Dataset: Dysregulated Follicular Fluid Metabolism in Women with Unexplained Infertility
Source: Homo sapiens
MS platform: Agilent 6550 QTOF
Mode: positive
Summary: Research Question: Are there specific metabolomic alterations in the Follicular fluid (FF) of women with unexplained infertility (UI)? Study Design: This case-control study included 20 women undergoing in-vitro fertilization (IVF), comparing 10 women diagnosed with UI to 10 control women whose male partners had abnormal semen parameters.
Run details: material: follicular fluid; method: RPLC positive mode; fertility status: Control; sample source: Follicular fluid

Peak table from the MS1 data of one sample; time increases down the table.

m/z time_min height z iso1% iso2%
284.2915 0.12 3.4e2 - - -
206.9839 0.16 4.4e2 - - -
209.1135 0.16 4.2e2 - - -
211.0900 0.17 3.9e2 - - -
133.9691 0.19 7.7e2 - - -
199.0864 0.19 6.0e2 - - -
188.0683 0.22 5.2e2 - - -
120.0997 0.22 5.1e2 - - -
240.0503 0.22 4.8e2 - - -
173.0566 0.24 5.3e2 - - -
117.0196 0.24 4.4e2 - - -
182.0124 0.24 3.8e2 - - -
510.8330 0.24 3.3e2 - - -
199.0915 0.26 5.8e2 - - -
192.9350 0.26 5.1e2 - - -
161.0571 0.26 5.1e2 - - -
115.9780 0.26 3.9e2 - - -
297.2374 0.26 3.4e2 - - -
333.0214 0.26 3.3e2 - - -
145.0713 0.27 6.5e2 - - -
153.0588 0.27 5.7e2 - - -
267.0742 0.27 4.4e2 - - -
232.0373 0.27 4.3e2 - - -
164.9240 0.27 3.3e2 - - -
237.1457 0.27 3.3e2 - - -
196.0625 0.29 5.8e2 - - -
167.0697 0.29 5.1e2 - - -
195.0629 0.29 4.9e2 - - -
215.0855 0.29 4.8e2 - - -
142.9785 0.29 4.4e2 - - -
166.0839 0.31 5.9e2 - - -
181.0602 0.31 5.5e2 - - -
118.0640 0.31 4.9e2 - - -
231.0516 0.31 4.5e2 - - -
276.9938 0.32 7.6e2 - - -
360.1464 0.32 4.0e2 - - -
241.9529 0.32 3.9e2 - - -
112.0818 0.34 6.4e2 - - -
101.0203 0.34 5.5e2 - - -
140.0320 0.34 5.4e2 - - -
125.0682 0.34 5.1e2 - - -
189.0668 0.34 4.4e2 - - -
147.1133 0.34 4.2e2 - - -
147.0522 0.36 1.0e3 - - -
198.0930 0.36 5.8e2 - - -
108.0478 0.36 5.8e2 - - -
150.9809 0.36 5.5e2 - - -
146.0658 0.36 5.4e2 - - -
207.9460 0.36 4.5e2 - - -
334.9082 0.36 4.1e2 - - -
117.9541 0.36 3.7e2 - - -
154.0453 0.37 7.9e2 - - -
208.1310 0.37 5.2e2 - - -
245.1002 0.37 4.6e2 - - -
228.1026 0.37 4.3e2 - - -
342.1356 0.37 4.2e2 - - -
106.0640 0.37 3.7e2 - - -
131.9800 0.37 3.4e2 - - -
153.0542 0.39 6.0e2 - - -
237.0334 0.39 3.8e2 - - -
182.0638 0.39 3.8e2 - - -
201.0027 0.39 3.6e2 - - -
125.0939 0.41 7.1e2 - - -
165.0623 0.41 4.8e2 - - -
189.9429 0.41 3.5e2 - - -
269.9156 0.41 3.4e2 - - -
167.0671 0.42 6.0e2 - - -
331.2222 0.42 5.0e2 - - -
191.9154 0.42 4.5e2 - - -
179.9880 0.42 4.2e2 - - -
164.9259 0.42 3.9e2 - - -
150.0588 0.42 3.8e2 - - -
252.1059 0.44 6.0e2 - - -
182.0797 0.44 5.1e2 - - -
256.2598 0.44 4.4e2 - - -
120.0876 0.46 9.1e2 - - -
162.0646 0.46 6.0e2 - - -
269.9736 0.46 4.5e2 - - -
175.0732 0.46 4.3e2 - - -
233.0766 0.46 3.8e2 - - -
197.0759 0.46 3.6e2 - - -
317.0120 0.51 6.2e2 - - -
301.9637 0.51 4.8e2 - - -
101.0773 0.51 4.5e2 - - -
236.1261 0.51 3.4e2 - - -
137.0653 0.56 1.0e3 - - -
146.0583 0.56 8.2e2 - - -
200.0919 0.56 6.1e2 - - -
192.9385 0.56 5.2e2 - - -
338.3381 0.56 4.9e2 - - -
236.0637 0.56 4.0e2 - - -
144.9943 0.58 5.5e2 - - -
148.0572 0.58 5.2e2 - - -
237.0585 0.58 5.1e2 - - -
133.0647 0.58 5.1e2 - - -
147.9461 0.58 4.9e2 - - -
215.0816 0.58 4.8e2 - - -
287.0486 0.58 3.6e2 - - -
147.0448 0.60 1.2e3 - - -
153.0597 0.60 6.1e2 - - -
